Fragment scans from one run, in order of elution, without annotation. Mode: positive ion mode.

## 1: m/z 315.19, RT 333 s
171.0805 4
185.0960 9
187.0753 5
199.0753 13
213.0909 100
214.0943 8
255.1377 51
256.1413 5
283.1329 6

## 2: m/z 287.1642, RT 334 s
159.0806 3
171.0802 16
185.0960 100
186.0995 7
227.1428 18

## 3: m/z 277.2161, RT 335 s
55.0551 5
67.0550 34
69.0706 7
79.0550 29
81.0706 32
83.0862 8
91.0549 8
93.0705 50
95.0862 21
105.0705 5
107.0861 33
109.1017 8
119.0860 7
121.1017 100
122.1051 5
131.0860 4
133.1017 9
135.1172 56
147.1173 8
149.1328 16
159.1170 6
277.2168 19

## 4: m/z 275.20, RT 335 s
55.0551 21
67.0551 29
69.0707 26
79.0550 27
81.0706 46
91.0549 48
93.0706 44
95.0861 34
105.0705 84
107.0861 40
109.1018 26
119.0861 84
121.1018 23
131.0859 28
133.1017 100
145.1016 28
147.1173 64
149.0964 22
159.1174 25
161.1329 24
173.1328 18
275.2011 97

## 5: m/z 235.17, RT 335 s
57.0707 35
79.0550 2
81.0706 2
93.0704 3
95.0861 2
105.0706 2
107.0861 2
121.1017 3
123.0446 3
161.1328 3
179.1071 48
180.1106 3
219.1382 2
235.1698 100

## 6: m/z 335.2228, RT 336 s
55.0551 29
67.0552 46
69.0707 34
79.0552 36
81.0707 56
83.0864 31
91.0551 47
93.0705 53
95.0862 36
97.1018 29
105.0706 100
107.0861 41
109.1022 28
119.0862 71
121.1017 28
131.0859 31
133.1017 100
145.1018 35
147.1176 60
275.2013 50
317.1790 43
335.2252 40

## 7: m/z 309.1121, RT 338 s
81.0704 4
121.0650 22
135.0441 23
145.0649 6
148.0520 4
209.0964 5
218.0723 9
221.0959 25
233.0953 7
234.1031 4
237.0916 3
248.0833 9
249.0908 8
250.0986 30
253.1225 8
275.0697 8
276.0779 91
277.0819 10
291.1013 56
292.1048 8
294.0882 6
309.1119 100

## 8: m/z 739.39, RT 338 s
162.0904 3
194.1176 4
281.1258 14
335.1726 23
336.1755 7
363.1675 5
381.1783 19
382.1806 4
398.2044 12
462.2376 4
478.2311 100
479.2346 38
593.3105 8
594.3128 5
621.3036 11
622.3069 9
639.3193 7
640.3190 6
710.3882 34
711.3922 25
712.3976 3
739.3867 56

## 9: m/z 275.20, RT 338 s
55.0549 21
67.0548 26
69.0704 22
79.0547 23
81.0704 41
83.0861 16
91.0546 45
93.0703 32
95.0859 31
105.0702 80
107.0857 27
117.0699 16
119.0857 74
121.1012 18
131.0855 24
133.1012 100
145.1013 28
147.1169 62
159.1165 29
161.1323 18
173.1325 17
275.2003 83

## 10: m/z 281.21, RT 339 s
67.0549 94
68.0581 23
69.0705 44
79.0547 28
81.0340 26
81.0704 100
82.0737 33
83.0859 20
91.0547 34
93.0703 34
95.0496 28
95.0859 86
96.0892 39
105.0701 32
109.1014 33
119.0857 32
121.1012 20
123.1171 20
133.1012 58
147.1167 38
151.1117 33
217.1951 23

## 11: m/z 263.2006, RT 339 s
57.0706 13
67.0549 45
69.0705 35
79.0547 33
81.0340 29
81.0704 54
91.0546 47
93.0702 55
95.0495 20
95.0859 39
105.0702 42
107.0857 28
109.1014 20
119.0857 51
121.1012 23
133.1012 100
135.1168 21
147.1167 54
151.1116 13
161.1324 33
217.1950 68
263.2006 21

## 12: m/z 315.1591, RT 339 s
185.0960 7
187.0755 4
199.0755 12
213.0910 100
214.0944 8
255.1378 48
256.1412 5
283.1325 6

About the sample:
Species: Euphorbiaceae
Mass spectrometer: Q-Exactive Plus
Preparation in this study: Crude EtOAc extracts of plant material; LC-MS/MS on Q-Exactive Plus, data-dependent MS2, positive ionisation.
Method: Q-Exactive Plus, ddMS2, positive mode
Setting: New Caledonia
Material: plant crude extract
Extract: ethyl acetate
Project: New Caledonian Euphorbiaceae part2
